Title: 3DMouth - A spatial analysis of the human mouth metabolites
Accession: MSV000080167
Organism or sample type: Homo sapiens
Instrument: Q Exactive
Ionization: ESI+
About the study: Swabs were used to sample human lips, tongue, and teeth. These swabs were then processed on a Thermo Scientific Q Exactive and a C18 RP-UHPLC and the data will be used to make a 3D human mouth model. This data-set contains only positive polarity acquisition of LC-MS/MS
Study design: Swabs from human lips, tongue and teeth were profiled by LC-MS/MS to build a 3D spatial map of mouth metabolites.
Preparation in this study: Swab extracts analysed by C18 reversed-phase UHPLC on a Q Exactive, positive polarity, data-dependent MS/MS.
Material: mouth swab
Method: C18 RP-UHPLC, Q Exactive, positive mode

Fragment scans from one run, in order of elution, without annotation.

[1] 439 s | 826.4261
89.0602 12
103.0757 73
111.0443 10
147.1015 16
155.0702 33
173.0809 11
283.0302 20
285.0094 17
297.0457 100
298.0463 28

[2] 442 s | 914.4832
89.0602 13
103.0757 100
111.0443 11
147.1015 19
155.0701 46
173.0808 13
283.0298 20
285.0091 19
297.0457 97
298.0463 25

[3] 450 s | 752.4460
89.0602 12
103.0757 100
104.0789 5
133.0859 7
147.0471 11
147.1014 28
221.0840 7
239.0947 34
240.0954 7
752.4451 8

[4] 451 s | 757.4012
89.0601 3
103.0757 14
111.0443 2
133.0858 1
147.1014 3
155.0701 7
173.0809 2
184.0732 3
217.1069 2
757.4008 100

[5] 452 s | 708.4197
89.0601 11
103.0756 100
133.0858 6
147.0471 11
147.1014 25
207.0865 5
221.0839 6
239.0946 28
240.0953 6
708.4193 7

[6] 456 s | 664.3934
89.0602 8
103.0757 100
104.0789 5
147.0471 13
147.1014 23
207.0866 6
239.0947 27
240.0954 6
251.1125 5
664.3930 6

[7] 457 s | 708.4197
89.0601 10
103.0757 100
104.0790 5
133.0859 5
147.0471 11
147.1014 26
221.0840 6
239.0946 32
240.0953 7
708.4198 7

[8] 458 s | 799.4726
89.0601 12
103.0756 47
147.1014 10
155.0700 28
173.0809 9
217.1069 10
655.3918 51
656.3949 23
699.3825 15
799.4731 100

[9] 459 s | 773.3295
89.0602 7
95.0163 4
103.0757 40
133.0858 4
147.0490 4
147.1015 8
155.0701 13
173.0808 4
303.0569 5
773.3387 100

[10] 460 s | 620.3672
89.0601 6
103.0757 100
147.0470 11
147.1014 28
181.0708 6
207.0865 10
239.0946 23
240.0952 5
251.1125 9
620.3671 7

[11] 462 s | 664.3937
89.0602 10
103.0757 100
104.0789 5
147.0471 12
147.1014 25
207.0866 6
239.0947 24
251.1125 6
299.0610 6
664.3939 8

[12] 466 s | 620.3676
89.0602 7
103.0757 100
147.0471 10
147.1014 27
181.0709 6
207.0865 9
239.0947 25
251.1125 8
299.0611 7
620.3671 7

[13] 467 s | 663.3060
89.0602 15
103.0757 67
133.0859 9
147.1015 16
239.0946 26
281.0502 6
283.0289 7
299.0613 100
300.0618 30
301.0591 9

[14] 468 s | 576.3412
89.0601 5
103.0757 100
104.0790 5
147.0471 5
147.1014 24
181.0710 8
207.0865 14
239.0946 19
240.0955 4
251.1125 9

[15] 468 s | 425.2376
103.0757 100
104.0790 6
147.1014 15
163.0604 7
167.0553 9
169.0347 3
181.0710 26
182.0719 3
207.0866 15
225.0428 4

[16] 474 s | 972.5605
103.0757 100
104.0789 4
147.0471 4
147.1014 26
155.0702 5
159.1015 3
181.0709 8
207.0865 10
225.0426 8
251.1126 7

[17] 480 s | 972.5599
103.0757 100
104.0789 5
147.0472 5
147.1014 25
155.0702 6
181.0708 6
207.0865 6
225.0425 11
251.1124 5
311.0974 6

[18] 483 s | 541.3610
89.0601 5
91.0579 2
95.0163 2
103.0756 21
133.0861 3
147.0490 2
147.1012 3
225.0433 2
283.2623 2
541.3606 100

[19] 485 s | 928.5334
89.0602 5
91.0578 4
103.0757 100
104.0802 5
147.0471 5
147.1015 23
155.0722 5
207.0866 5
225.0428 10
311.0978 7

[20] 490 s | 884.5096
89.0602 6
103.0757 100
104.0790 4
147.0471 5
147.1015 21
155.0703 6
181.0710 4
207.0867 4
225.0427 10
311.0978 6

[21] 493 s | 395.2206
116.9734 36
158.9950 32
173.0106 59
174.9901 76
177.0079 50
189.0055 86
331.1772 100
333.1727 31
349.1879 85
367.1985 28

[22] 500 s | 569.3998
89.0602 3
95.0162 2
103.0757 13
133.0859 2
147.0472 2
147.1015 2
409.3181 2
453.3080 5
454.3103 2
569.3986 100

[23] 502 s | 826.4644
89.0601 11
91.0578 6
103.0756 100
133.0858 6
147.0470 10
147.1014 26
225.0426 32
226.0429 6
227.0212 5
237.0787 5

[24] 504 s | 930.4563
89.0601 16
91.0578 42
103.0757 88
147.1014 23
268.9780 10
285.0092 48
286.0091 11
355.0695 100
356.0700 33
373.0800 15

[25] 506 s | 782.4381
89.0601 8
91.0577 5
103.0756 100
104.0789 5
147.0470 11
147.1013 24
225.0426 32
226.0430 6
237.0787 7
782.4373 5

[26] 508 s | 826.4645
89.0602 11
91.0578 7
103.0757 100
104.0789 5
133.0858 6
147.0470 10
147.1014 26
225.0426 29
226.0430 5
237.0788 5

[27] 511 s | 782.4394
89.0601 9
91.0578 7
103.0757 100
133.0858 5
147.0471 11
147.1014 25
225.0426 28
226.0429 6
237.0789 6
782.4372 5

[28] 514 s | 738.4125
89.0601 7
91.0578 5
103.0756 100
104.0789 5
147.0470 11
147.1013 24
225.0425 26
226.0430 5
237.0787 8
738.4117 6

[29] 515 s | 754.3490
91.0578 49
103.0756 53
147.1014 13
268.9778 10
285.0092 52
286.0095 12
355.0694 100
356.0699 37
357.0680 11
373.0799 15

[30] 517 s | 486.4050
75.1003 29
89.0602 9
95.0162 7
100.0760 16
103.0756 29
147.0469 9
147.1032 5
225.0428 10
413.3226 3
486.4047 100

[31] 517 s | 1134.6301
89.0601 4
103.0757 100
104.0790 4
147.0471 7
147.1014 27
181.0709 5
207.0865 5
225.0423 5
237.0789 7
299.0612 10

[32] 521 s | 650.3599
89.0601 5
91.0578 5
103.0756 100
104.0789 5
147.1014 25
207.0865 7
225.0426 19
237.0788 13
255.0895 5
281.1049 5

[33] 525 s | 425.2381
89.0602 5
103.0757 100
104.0790 6
147.1015 15
163.0605 7
167.0556 7
181.0710 18
207.0863 15
225.0463 5
299.0620 4

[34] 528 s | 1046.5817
89.0602 5
103.0757 100
104.0801 5
147.0472 5
147.1014 25
181.0708 4
207.0865 4
225.0424 5
237.0789 5
299.0613 15

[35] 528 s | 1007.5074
89.0601 7
95.0162 5
103.0756 70
104.0789 5
133.0858 4
147.0488 4
147.1014 15
155.0699 4
299.0612 3
1007.5058 100

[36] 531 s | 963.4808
89.0602 5
95.0162 4
103.0757 56
104.0789 4
133.0859 4
147.0469 4
147.1014 12
155.0699 2
225.0423 2
963.4797 100

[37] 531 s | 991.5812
89.0601 12
95.0163 7
103.0757 100
133.0855 5
147.0470 8
147.1014 20
348.1798 6
639.4095 8
813.4510 10
991.5859 98

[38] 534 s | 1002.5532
89.0602 6
95.0163 4
103.0757 100
104.0790 5
147.0471 6
147.1014 20
167.0552 4
181.0709 4
225.0426 4
299.0613 14

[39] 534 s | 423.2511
103.0757 39
116.9721 38
158.9949 35
173.0106 54
174.9901 87
177.0080 52
189.0055 100
203.0210 35
359.2086 97
377.2196 62

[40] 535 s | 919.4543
87.0445 3
89.0602 9
95.0162 6
103.0757 79
104.0791 5
133.0858 6
147.0470 6
147.1014 18
225.0428 4
919.4537 100

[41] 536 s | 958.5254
89.0602 5
103.0757 100
104.0790 5
147.0471 6
147.1014 21
167.0553 4
181.0709 4
225.0425 4
237.0789 4
299.0612 14

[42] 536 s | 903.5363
89.0601 10
95.0163 6
103.0756 81
133.0859 6
147.0470 7
147.1014 16
348.1804 8
551.3542 7
725.3992 9
903.5326 100

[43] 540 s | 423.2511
103.0756 29
158.9948 29
173.0105 55
174.9899 79
177.0079 46
189.0054 92
203.0210 34
341.1978 29
359.2085 100
377.2191 62

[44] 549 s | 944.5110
87.0445 5
89.0601 13
103.0757 100
104.0802 5
133.0858 6
147.0471 9
147.1014 25
167.0553 17
225.0425 5
299.0612 17

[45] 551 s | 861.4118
87.0445 2
89.0601 6
95.0163 3
103.0757 43
104.0790 3
133.0859 3
147.0470 4
147.1013 9
225.0429 2
861.4133 100

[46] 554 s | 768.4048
89.0601 5
103.0756 100
104.0789 5
147.0470 9
147.1014 25
167.0552 13
225.0426 5
237.0788 7
299.0612 14
311.0970 5

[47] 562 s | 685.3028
89.0602 8
95.0162 5
103.0757 47
104.0789 3
133.0859 4
147.0470 6
147.1014 10
225.0424 3
309.2785 7
685.3071 100

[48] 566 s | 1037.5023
89.0601 8
95.0165 5
103.0756 100
104.0789 7
133.0857 5
147.0471 6
147.1014 20
225.0421 4
255.2319 5
1037.4980 98

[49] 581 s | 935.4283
89.0602 9
91.0578 5
95.0163 7
103.0756 100
104.0789 7
133.0856 5
147.0470 8
147.1014 21
225.0426 6
935.4304 80

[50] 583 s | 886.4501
89.0602 6
91.0578 6
103.0757 100
104.0790 5
147.0470 11
147.1014 22
167.0553 7
237.0789 5
239.0947 15
299.0613 9

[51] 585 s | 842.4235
89.0601 5
91.0578 5
103.0756 100
104.0789 5
147.0470 9
147.1013 23
167.0553 6
237.0787 6
239.0946 13
299.0611 10

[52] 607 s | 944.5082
89.0601 11
91.0578 5
95.0163 7
103.0757 100
104.0802 6
133.0859 5
147.0470 8
147.1014 20
225.0428 5
299.0616 4

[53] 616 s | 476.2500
111.0454 9
155.0702 99
156.0764 10
173.0809 23
200.2372 100
201.2407 22
217.1065 17
389.1866 12
433.2068 77
434.2096 22

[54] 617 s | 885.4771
89.0601 10
91.0577 5
95.0162 7
103.0757 100
104.0790 7
133.0876 6
147.0470 7
147.1014 22
225.0425 7
299.0616 4

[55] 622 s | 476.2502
111.0455 11
155.0702 98
156.0753 8
173.0807 27
200.2372 100
201.2402 17
217.1068 20
389.1877 13
433.2062 65
434.2082 16

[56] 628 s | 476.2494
111.0456 9
129.0560 3
155.0701 100
173.0832 21
200.2373 97
201.2408 20
217.1079 19
389.1876 10
433.2066 79
434.2083 20

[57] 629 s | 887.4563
89.0601 11
91.0578 4
95.0173 5
103.0757 100
104.0790 5
133.0859 5
147.0472 6
147.1014 20
225.0433 5
299.0609 4

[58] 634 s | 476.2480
111.0455 12
155.0702 100
156.0753 8
173.0807 21
200.2371 87
201.2404 22
217.1103 22
389.1795 14
433.2066 72
434.2100 21

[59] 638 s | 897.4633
87.0453 6
89.0602 13
95.0164 6
103.0757 100
104.0790 7
133.0858 7
147.0490 7
147.1013 16
225.0426 6
309.2782 45

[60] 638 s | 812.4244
89.0602 12
91.0578 5
95.0164 8
103.0757 100
104.0802 5
133.0875 6
147.0471 8
147.1014 22
225.0425 7
299.0676 7

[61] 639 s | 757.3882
85.0773 4
87.0453 5
89.0603 13
95.0165 8
103.0757 100
104.0799 5
133.0877 5
147.0473 9
147.1014 18
225.0464 5

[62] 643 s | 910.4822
89.0602 10
91.0579 5
95.0164 7
103.0757 100
104.0792 5
133.0877 6
147.0472 6
147.1015 20
225.0425 6
299.0623 5

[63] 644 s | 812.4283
89.0602 11
91.0586 6
95.0164 11
103.0757 100
104.0803 7
133.0875 5
147.0491 6
147.1034 20
225.0460 6
299.0659 5

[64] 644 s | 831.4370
89.0601 11
95.0162 10
103.0757 100
104.0801 7
133.0858 7
147.0491 6
147.1015 19
167.0571 4
225.0464 5
299.0659 5

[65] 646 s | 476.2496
111.0456 5
130.1602 2
155.0702 45
173.0832 12
200.2371 100
201.2408 22
217.1072 8
389.1871 5
433.2061 34
434.2077 8

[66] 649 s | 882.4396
89.0610 11
90.9779 10
95.0171 6
103.0757 100
133.0869 3
147.0488 4
147.1013 21
158.9653 4
226.9549 7
451.2560 3

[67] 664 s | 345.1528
113.9646 4
155.0722 20
173.0837 13
208.8854 4
226.8961 9
253.8837 3
280.8166 3
294.8871 3
308.8116 3
345.1516 100

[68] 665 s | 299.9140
197.8907 43
208.8863 17
215.9013 42
226.8934 23
235.8742 19
236.8780 21
253.8803 100
254.8874 29
267.8967 21
276.8970 36

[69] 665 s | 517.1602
103.0761 5
163.0303 20
203.8115 4
251.0842 56
273.0688 40
274.0704 6
291.0804 9
330.9702 5
361.1235 24
517.1594 100

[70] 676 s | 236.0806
155.0702 34
163.0276 13
169.9327 17
183.9120 21
201.9226 29
203.9382 23
213.9223 100
219.9330 11
231.9328 18
236.0804 32

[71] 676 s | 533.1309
155.0718 10
178.9998 37
267.0529 32
271.0310 47
289.0372 51
290.0444 10
315.0555 17
377.0894 83
378.0973 19
533.1315 100

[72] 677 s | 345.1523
113.9653 3
155.0722 17
173.0826 12
217.1080 4
226.8966 4
253.8840 12
308.8116 4
308.8504 3
317.3604 3
345.1518 100

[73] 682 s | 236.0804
155.0701 17
163.0276 9
169.9329 18
183.9121 21
201.9224 25
203.9385 23
213.9225 100
219.9331 12
231.9329 15
236.0802 16

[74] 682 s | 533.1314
155.0717 14
179.0002 44
245.0126 11
245.0508 11
267.0562 31
271.0298 42
289.0366 46
315.0562 23
377.0894 100
533.1328 82

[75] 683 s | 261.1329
111.0457 15
149.0234 10
155.0702 100
156.0741 13
173.0807 32
224.9015 10
226.8940 11
237.9082 27
256.8916 10
261.1324 33

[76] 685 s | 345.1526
84.9608 4
89.0608 4
131.9752 3
155.0724 19
173.0830 11
208.8845 3
217.1097 3
278.7737 3
322.8673 11
345.1519 100

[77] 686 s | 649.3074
83.0503 4
88.9288 3
111.0452 7
129.0554 4
148.8240 4
155.0701 100
156.0747 6
165.9667 4
173.0827 17
217.1104 22

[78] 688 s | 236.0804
155.0702 18
163.0278 8
169.9327 18
183.9120 20
201.9223 24
203.9382 23
213.9224 100
219.9362 11
231.9329 15
236.0802 19

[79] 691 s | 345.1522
84.9609 3
111.0451 4
155.0609 3
155.0700 18
173.0830 10
194.2144 3
217.1090 3
294.8707 4
322.8678 12
345.1518 100

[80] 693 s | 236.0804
155.0702 13
163.0275 8
169.9327 18
183.9120 21
201.9225 25
203.9382 23
213.9224 100
219.9332 11
231.9329 18
236.0841 19

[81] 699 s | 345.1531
111.0453 3
155.0722 18
173.0824 9
217.1094 3
220.1951 3
294.8692 8
322.8672 14
345.1515 100

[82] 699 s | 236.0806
155.0701 16
169.9327 17
183.9120 21
185.9279 8
201.9225 29
203.9383 24
213.9224 100
219.9329 10
231.9328 17
236.0801 19

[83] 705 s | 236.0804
155.0701 19
169.9328 16
183.9120 21
201.9224 24
203.9382 23
213.9225 100
214.9230 8
219.9331 10
231.9328 17
236.0802 22

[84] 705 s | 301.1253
84.9604 5
206.8900 10
224.9019 19
251.8850 27
254.8525 15
256.8539 6
268.8544 5
277.8662 6
278.8744 6
301.1252 100

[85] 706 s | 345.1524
111.0453 3
120.0645 2
151.0977 3
155.0720 15
173.0832 14
217.1088 3
322.8667 12
345.1516 100

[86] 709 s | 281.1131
89.0602 32
107.0718 32
147.0569 10
175.0500 16
193.1000 26
219.0762 100
220.0797 15
231.9031 13
237.0869 41
253.8857 9

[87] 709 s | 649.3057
83.0506 5
111.0452 9
129.0562 5
155.0701 100
173.0834 17
217.0905 7
217.1105 26
514.1844 5
538.6506 5
649.3147 8

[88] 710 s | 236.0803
155.0701 19
163.0277 9
169.9327 19
183.9121 20
201.9225 25
203.9383 24
213.9224 100
219.9331 11
231.9327 21
236.0802 22

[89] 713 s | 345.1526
111.0451 3
155.0699 21
173.0828 9
207.2455 3
217.1104 3
298.9290 2
322.8671 11
345.1520 100

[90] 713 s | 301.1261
84.9608 4
206.8908 4
213.9091 4
224.9013 16
226.8971 4
251.8890 16
254.8520 12
268.8529 4
269.8563 4
301.1255 100

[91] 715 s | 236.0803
155.0701 17
163.0299 9
169.9328 15
183.9119 18
201.9225 27
203.9380 23
213.9224 100
219.9327 11
231.9329 19
236.0803 23

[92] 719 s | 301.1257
155.0722 4
224.9013 14
236.8813 4
251.8887 11
254.8519 4
254.8909 3
256.8547 5
268.8547 3
278.8745 3
301.1251 100
